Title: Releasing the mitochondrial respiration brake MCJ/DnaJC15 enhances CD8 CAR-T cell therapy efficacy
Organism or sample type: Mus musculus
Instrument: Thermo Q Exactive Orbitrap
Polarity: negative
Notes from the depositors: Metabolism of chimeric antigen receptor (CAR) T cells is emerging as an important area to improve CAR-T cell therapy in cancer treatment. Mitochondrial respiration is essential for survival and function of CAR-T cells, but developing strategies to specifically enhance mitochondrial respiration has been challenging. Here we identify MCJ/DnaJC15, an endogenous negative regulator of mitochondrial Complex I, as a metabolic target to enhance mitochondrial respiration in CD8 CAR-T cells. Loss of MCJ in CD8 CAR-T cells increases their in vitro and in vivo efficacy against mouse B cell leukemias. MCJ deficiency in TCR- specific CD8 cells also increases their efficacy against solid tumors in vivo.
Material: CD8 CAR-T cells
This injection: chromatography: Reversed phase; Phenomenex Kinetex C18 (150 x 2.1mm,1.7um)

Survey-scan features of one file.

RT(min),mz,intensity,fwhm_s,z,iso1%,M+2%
3.86,168.043,7.1e4,3,-,-,-
3.86,242.080,5.9e4,3,-,-,-
3.86,650.440,1.3e5,3,1,35,-
3.86,130.931,6.0e4,8,-,-,-
3.87,482.349,2.3e5,6,1,33,-
3.87,111.009,1.6e5,8,-,-,-
3.87,199.170,1.1e5,3,-,-,-
3.88,279.233,4.0e5,5,1,20,-
3.88,241.075,7.0e4,12,-,-,-
3.88,676.420,1.0e5,5,-,-,-
3.88,82.954,7.0e4,14,-,-,-
3.89,174.947,2.5e5,12,-,-,-
3.89,192.023,1.8e5,8,1,23,-
3.89,468.333,1.6e5,7,-,-,-
3.89,527.971,1.3e5,15,-,-,-
3.89,118.927,1.1e5,4,-,-,-
3.89,665.423,7.1e4,6,-,-,-
3.89,338.989,1.2e5,13,-,-,-
3.89,184.986,8.6e4,9,-,-,-
3.89,422.328,6.3e4,5,-,-,-
3.90,178.884,2.2e5,9,-,-,-
3.90,178.973,1.3e5,25,-,-,-
3.90,650.405,9.5e4,8,-,-,-
3.90,114.936,2.2e5,9,-,-,-
3.90,664.420,1.5e5,6,-,-,-
3.90,312.856,7.1e4,9,-,-,-
3.91,221.025,1.0e5,12,-,-,-
3.91,140.012,5.9e4,10,-,-,-
3.91,194.946,2.7e5,9,-,-,-
3.91,284.911,6.2e4,7,-,-,-
3.91,198.893,5.9e4,2,-,-,-
3.91,254.913,6.1e4,7,-,-,-
3.92,197.895,2.2e5,10,-,-,-
3.92,625.948,7.8e4,11,-,-,-
3.93,118.927,1.2e5,2,-,-,-
3.93,161.100,1.0e5,11,-,-,-
3.93,339.003,7.4e4,11,-,-,-
3.94,274.872,3.6e5,8,-,-,-
3.94,193.123,7.4e4,14,-,-,-
3.94,176.936,4.1e5,10,-,-,-
